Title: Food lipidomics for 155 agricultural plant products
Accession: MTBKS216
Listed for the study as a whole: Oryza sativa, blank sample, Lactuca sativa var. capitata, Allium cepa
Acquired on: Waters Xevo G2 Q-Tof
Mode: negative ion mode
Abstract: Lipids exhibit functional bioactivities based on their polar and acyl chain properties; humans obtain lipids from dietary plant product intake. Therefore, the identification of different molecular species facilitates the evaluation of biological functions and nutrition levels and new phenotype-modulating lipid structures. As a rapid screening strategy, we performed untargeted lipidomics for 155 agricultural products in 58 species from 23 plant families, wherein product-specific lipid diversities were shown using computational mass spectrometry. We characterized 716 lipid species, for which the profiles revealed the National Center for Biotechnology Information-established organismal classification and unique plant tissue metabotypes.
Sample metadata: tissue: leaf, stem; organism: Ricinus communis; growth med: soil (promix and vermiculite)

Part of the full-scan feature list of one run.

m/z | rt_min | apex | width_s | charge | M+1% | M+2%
1087.795 | 6.71 | 4.3e2 | 2 | - | - | -
722.477 | 6.71 | 3.6e2 | 2 | - | - | -
544.484 | 6.71 | 2.8e2 | 2 | - | - | -
1008.778 | 6.71 | 2.0e2 | 3 | - | - | -
1007.795 | 6.72 | 3.6e2 | 2 | - | - | -
939.547 | 6.72 | 2.4e2 | 3 | - | - | -
320.716 | 6.72 | 4.5e2 | 6 | - | - | -
1444.920 | 6.72 | 4.0e2 | 2 | - | - | -
673.486 | 6.72 | 3.2e2 | 2 | - | - | -
187.943 | 6.72 | 2.6e2 | 7 | - | - | -
199.804 | 6.73 | 4.4e2 | 2 | - | - | -
255.829 | 6.73 | 2.3e2 | 2 | - | - | -
543.476 | 6.74 | 3.6e2 | 4 | - | - | -
221.844 | 6.74 | 3.3e2 | 3 | - | - | -
150.067 | 6.74 | 3.0e2 | 3 | - | - | -
850.609 | 6.74 | 3.0e2 | 3 | - | - | -
1469.943 | 6.74 | 2.9e2 | 5 | - | - | -
693.446 | 6.74 | 7.1e2 | 5 | - | - | -
880.688 | 6.74 | 5.0e2 | 6 | - | - | -
1544.903 | 6.74 | 3.0e2 | 3 | - | - | -
144.878 | 6.75 | 5.8e2 | 1 | - | - | -
763.607 | 6.75 | 3.8e2 | 4 | - | - | -
136.047 | 6.75 | 4.4e2 | 1 | - | - | -
159.975 | 6.75 | 2.8e2 | 3 | - | - | -
148.048 | 6.75 | 2.2e2 | 1 | - | - | -
696.452 | 6.76 | 2.8e2 | 2 | - | - | -
1566.923 | 6.76 | 2.4e2 | 2 | - | - | -
764.609 | 6.76 | 5.0e2 | 3 | - | - | -
1086.811 | 6.76 | 3.8e2 | 3 | - | - | -
670.455 | 6.76 | 3.8e2 | 4 | - | - | -
1102.789 | 6.76 | 2.0e2 | 3 | - | - | -
823.687 | 6.76 | 3.5e2 | 4 | - | - | -
723.481 | 6.77 | 2.4e2 | 2 | - | - | -
485.290 | 6.78 | 2.2e2 | 2 | - | - | -
1086.777 | 6.78 | 2.2e2 | 3 | - | - | -
101.936 | 6.78 | 2.8e2 | 2 | - | - | -
153.869 | 6.78 | 2.8e2 | 2 | - | - | -
697.476 | 6.79 | 8.5e2 | 2 | 1 | 34 | -
1448.964 | 6.79 | 7.1e2 | 3 | - | - | -
106.040 | 6.79 | 2.7e2 | 2 | - | - | -
1467.933 | 6.79 | 8.2e2 | 3 | - | - | -
299.202 | 6.79 | 7.3e2 | 10 | - | - | -
937.537 | 6.79 | 3.9e2 | 3 | - | - | -
800.533 | 6.79 | 3.6e2 | 2 | - | - | -
951.526 | 6.79 | 2.4e2 | 2 | - | - | -
255.821 | 6.79 | 2.0e2 | 2 | - | - | -
107.025 | 6.80 | 2.0e2 | 4 | - | - | -
134.035 | 6.80 | 2.2e2 | 1 | - | - | -
673.484 | 6.81 | 8.0e2 | 2 | - | - | -
1036.779 | 6.81 | 4.3e2 | 3 | - | - | -
221.840 | 6.81 | 4.1e2 | 3 | - | - | -
199.804 | 6.81 | 7.0e2 | 7 | - | - | -
868.675 | 6.81 | 5.6e2 | 5 | - | - | -
286.754 | 6.81 | 2.7e2 | 2 | - | - | -
869.561 | 6.82 | 4.4e2 | 4 | - | - | -
771.677 | 6.82 | 2.5e2 | 3 | - | - | -
123.054 | 6.82 | 2.4e2 | 3 | - | - | -
1035.770 | 6.82 | 6.5e2 | 3 | - | - | -
698.493 | 6.82 | 4.2e2 | 6 | - | - | -
800.554 | 6.82 | 3.6e2 | 2 | - | - | -
744.667 | 6.82 | 3.4e2 | 2 | - | - | -
670.460 | 6.82 | 3.3e2 | 3 | - | - | -
784.703 | 6.82 | 3.1e2 | 2 | - | - | -
1033.798 | 6.82 | 2.9e2 | 2 | - | - | -
219.846 | 6.82 | 2.6e2 | 2 | - | - | -
870.654 | 6.82 | 3.6e2 | 2 | - | - | -
1469.899 | 6.82 | 2.8e2 | 3 | - | - | -
699.484 | 6.83 | 5.8e2 | 3 | - | - | -
868.685 | 6.83 | 4.9e2 | 3 | - | - | -
153.867 | 6.83 | 2.8e2 | 4 | - | - | -
672.471 | 6.84 | 8.5e2 | 6 | - | - | -
722.977 | 6.84 | 7.6e2 | 2 | - | - | -
1025.756 | 6.84 | 6.4e2 | 2 | - | - | -
106.039 | 6.84 | 5.9e2 | 2 | - | - | -
729.427 | 6.84 | 2.6e2 | 2 | - | - | -
774.676 | 6.85 | 7.3e2 | 3 | 1 | 29 | -
1052.772 | 6.85 | 5.3e2 | 3 | 1 | 61 | -
784.708 | 6.85 | 4.7e2 | 4 | - | - | -
547.479 | 6.85 | 2.7e2 | 4 | - | - | -
219.840 | 6.85 | 4.0e2 | 2 | - | - | -
221.845 | 6.88 | 3.6e2 | 6 | - | - | -
1061.788 | 6.89 | 6.7e2 | 6 | - | - | -
299.201 | 6.89 | 6.5e2 | 6 | - | - | -
187.941 | 6.89 | 3.5e2 | 4 | - | - | -
101.934 | 6.89 | 2.2e2 | 2 | - | - | -
699.497 | 6.89 | 5.4e2 | 3 | - | - | -
1062.792 | 6.90 | 7.3e2 | 4 | - | - | -
865.620 | 6.90 | 3.4e2 | 3 | - | - | -
162.842 | 6.91 | 2.5e2 | 4 | - | - | -
802.551 | 6.92 | 4.5e2 | 3 | - | - | -
672.478 | 6.92 | 3.8e2 | 2 | - | - | -
693.456 | 6.92 | 6.0e2 | 2 | - | - | -
1443.936 | 6.92 | 3.0e2 | 4 | - | - | -
122.034 | 6.93 | 2.7e2 | 1 | - | - | -
137.037 | 6.93 | 2.5e2 | 2 | - | - | -
695.466 | 6.93 | 7.1e2 | 7 | 1 | 58 | -
322.717 | 6.93 | 5.9e2 | 3 | - | - | -
134.036 | 6.93 | 2.2e2 | 6 | - | - | -
1407.017 | 6.93 | 2.1e2 | 2 | - | - | -
670.444 | 6.94 | 4.0e2 | 3 | - | - | -
